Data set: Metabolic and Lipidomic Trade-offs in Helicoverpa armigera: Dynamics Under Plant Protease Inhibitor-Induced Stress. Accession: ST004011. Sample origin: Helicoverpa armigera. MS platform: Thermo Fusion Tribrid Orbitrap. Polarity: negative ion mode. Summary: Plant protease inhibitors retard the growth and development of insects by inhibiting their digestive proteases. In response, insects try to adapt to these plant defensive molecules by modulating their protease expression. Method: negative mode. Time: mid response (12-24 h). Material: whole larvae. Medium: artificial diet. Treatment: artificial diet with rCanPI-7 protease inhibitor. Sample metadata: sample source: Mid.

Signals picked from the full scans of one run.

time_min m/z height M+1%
13.59 990.7889 1.0e4 72
13.62 523.5094 4.4e4 38
13.62 589.9011 3.6e4 -
13.62 982.7841 2.0e4 -
13.62 706.8117 1.9e4 -
13.62 785.6459 1.7e4 40
13.62 828.6492 1.5e4 -
13.62 311.1686 1.4e4 -
13.62 714.6171 1.2e4 -
13.62 312.9728 1.1e4 -
13.62 269.1757 9.5e3 -
13.65 714.8437 7.2e4 13
13.65 792.8601 6.3e4 18
13.65 782.8313 5.1e4 17
13.65 850.8186 3.2e4 -
13.65 963.7827 2.9e4 43
13.65 537.9002 2.5e4 -
13.65 638.8244 2.3e4 -
13.65 918.8061 1.9e4 -
13.65 684.6072 1.6e4 -
13.65 840.7895 1.4e4 -
13.65 405.2029 1.4e4 -
13.65 813.6397 1.3e4 -
13.65 595.8588 1.2e4 -
13.65 767.6408 1.2e4 63
13.65 371.9008 1.2e4 -
13.65 986.7938 1.2e4 -
13.65 673.8752 1.2e4 -
13.65 873.6702 1.2e4 -
13.65 628.7957 1.1e4 -
13.65 842.7868 9.6e3 -
13.68 724.8726 1.0e5 14
13.68 580.8654 4.8e4 -
13.68 1008.7999 4.2e4 72
13.68 772.8025 2.1e4 -
13.68 605.8877 2.0e4 -
13.68 377.0855 1.7e4 -
13.68 265.1479 1.2e4 -
13.68 852.8159 1.1e4 -
13.71 696.6516 5.6e4 64
13.71 636.8276 4.0e4 -
13.71 770.6882 2.4e4 49
13.71 766.6931 2.1e4 64
13.71 774.7994 1.7e4 -
13.71 686.6223 1.2e4 -
13.71 908.7772 1.1e4 -
13.71 594.8427 1.0e4 -
13.71 986.5845 9.7e3 56
13.74 928.6259 9.2e4 54
13.74 455.1018 4.8e4 -
13.74 899.6470 4.5e4 55
13.74 738.6619 3.9e4 63
13.74 740.6781 3.2e4 43
13.74 1064.6006 2.6e4 65
13.74 818.6279 2.4e4 45
13.74 967.6341 2.0e4 60
13.74 1132.5876 1.7e4 71
13.74 1035.6215 1.4e4 50
13.77 996.6130 3.9e4 61
13.77 708.6512 3.2e4 42
13.77 835.6269 2.3e4 -
13.77 591.0766 1.2e4 -
13.77 918.5973 9.5e3 72
13.80 850.6102 1.3e4 -
13.80 332.9217 1.2e4 -
13.80 387.1509 1.1e4 -
13.83 299.9189 2.0e4 -
13.86 794.6218 5.5e4 64
13.88 268.9830 1.6e4 -
13.88 755.6771 1.2e4 -
13.91 379.2685 2.8e4 -
13.91 710.6670 2.2e4 54
13.91 752.6775 2.0e4 54
13.91 526.8554 1.2e4 -
13.91 295.1824 9.5e3 -
13.94 570.8368 3.1e4 -
13.94 784.7037 2.3e4 51
13.94 912.6307 2.0e4 66
13.94 527.8714 1.7e4 -
13.94 590.9021 1.3e4 -
13.94 912.6693 1.2e4 64
13.94 980.6178 1.1e4 61
13.97 844.6434 8.7e4 47
13.97 722.6669 3.5e4 53
13.97 720.5853 1.9e4 -
13.97 754.6934 1.8e4 49
13.97 721.5884 1.5e4 -
14.00 507.8756 1.1e4 -
14.02 833.6756 4.9e4 53
14.02 317.9510 3.3e4 -
14.02 955.6446 2.3e4 -
14.02 901.6627 1.7e4 58
14.02 1090.6155 1.5e4 -
14.02 1158.6031 1.0e4 63
14.05 385.9385 3.7e4 -
14.05 888.6607 2.8e4 35
14.07 400.9091 1.7e4 -
14.10 954.6412 3.9e4 -
14.10 766.6930 1.4e4 -
14.10 310.1739 1.1e4 -
14.12 887.6574 8.9e4 -
14.12 361.1631 4.5e4 24
14.12 724.6826 2.8e4 45
14.12 1022.6288 2.0e4 72
14.12 454.9268 2.0e4 -
14.15 768.7088 2.1e4 61
14.15 409.3111 1.8e4 -
14.15 429.1504 1.4e4 -
14.15 439.8882 1.4e4 -
14.15 794.7243 1.3e4 49
14.15 422.8362 1.1e4 -
14.15 307.9223 1.0e4 -
14.15 394.9710 1.0e4 -
14.17 364.8775 4.1e4 -
14.17 401.9253 3.1e4 -
14.17 333.9379 2.9e4 -
14.17 341.1455 1.6e4 -
14.17 783.7086 1.6e4 -
14.17 230.8998 1.1e4 -
14.19 500.8524 6.3e4 -
14.19 308.9160 6.0e4 -
14.19 432.8649 5.7e4 -
14.19 469.9127 3.0e4 -
14.19 736.6823 2.0e4 52
14.19 459.8839 1.7e4 -
14.19 228.9028 1.6e4 -
14.19 490.8236 1.5e4 -
14.19 558.8110 1.1e4 -
14.19 424.8333 1.0e4 -
14.21 568.8400 5.1e4 11
14.21 296.8901 3.8e4 -
14.21 502.8494 3.5e4 -
14.21 434.8620 3.2e4 -
14.21 298.8871 3.2e4 -
14.21 366.8745 3.0e4 -
14.21 468.8965 2.8e4 -
14.21 536.8841 2.6e4 -
14.21 391.8965 2.0e4 -
14.21 579.8723 1.7e4 -
14.21 386.9394 1.7e4 -
14.21 435.8938 1.6e4 -
14.21 323.9091 1.3e4 -
14.21 492.8206 1.2e4 -
14.21 560.8081 1.1e4 -
14.21 286.8614 1.1e4 -
14.24 238.9315 1.0e5 -
14.24 240.9286 3.8e4 -
14.24 265.9506 1.8e4 -
14.24 738.6982 1.7e4 47
14.27 339.2003 1.4e4 -
14.27 318.9519 1.3e4 -
14.27 782.7243 1.2e4 52
14.27 310.9309 1.1e4 -
14.27 255.1602 1.1e4 -
14.30 750.6976 1.7e4 63
14.37 891.7113 1.5e4 54
14.40 752.7140 1.3e4 -
14.41 742.5392 4.0e4 54
14.41 726.5439 2.0e4 -
14.41 754.5756 1.5e4 -
14.41 714.5075 1.2e4 44
14.41 776.6002 9.7e3 -
14.49 303.0572 1.6e4 -
14.51 374.9066 2.8e4 -
14.51 442.8940 1.9e4 -
14.52 306.9192 5.5e4 -
14.52 257.0518 3.4e4 -
14.52 238.9317 2.3e4 -
14.52 240.9288 1.1e4 -
14.63 925.7502 1.0e4 69
14.64 920.7468 2.2e4 -
14.67 919.7433 3.1e4 -
14.72 933.7589 1.1e4 -
14.83 947.7744 8.5e4 -
14.86 949.7814 2.1e4 23
14.86 202.0788 9.9e3 -
14.91 948.7778 5.4e4 -
14.97 961.7902 1.9e4 -
15.01 931.7800 1.1e4 73
15.02 962.7935 1.3e4 39
15.03 341.2334 9.8e3 -
15.06 889.6735 1.3e4 -
15.16 989.8207 2.3e4 -
15.20 990.8242 1.5e4 35
15.20 959.8103 1.3e4 78
15.20 888.6701 2.3e4 -
15.30 1003.8366 3.4e4 -
15.33 1004.8398 2.1e4 44
15.39 1017.8523 1.0e4 -
15.43 329.2336 1.1e4 -
15.44 345.1042 3.7e4 11
15.51 299.0987 5.5e4 12
15.51 916.6922 1.4e4 -
15.59 914.6857 6.6e4 52
15.59 982.6730 2.1e4 55
15.61 1050.6606 9.6e3 -
15.62 341.1458 1.6e4 -
15.62 367.0518 1.0e4 -
15.71 326.9841 1.3e4 -
15.84 342.9696 1.3e4 -
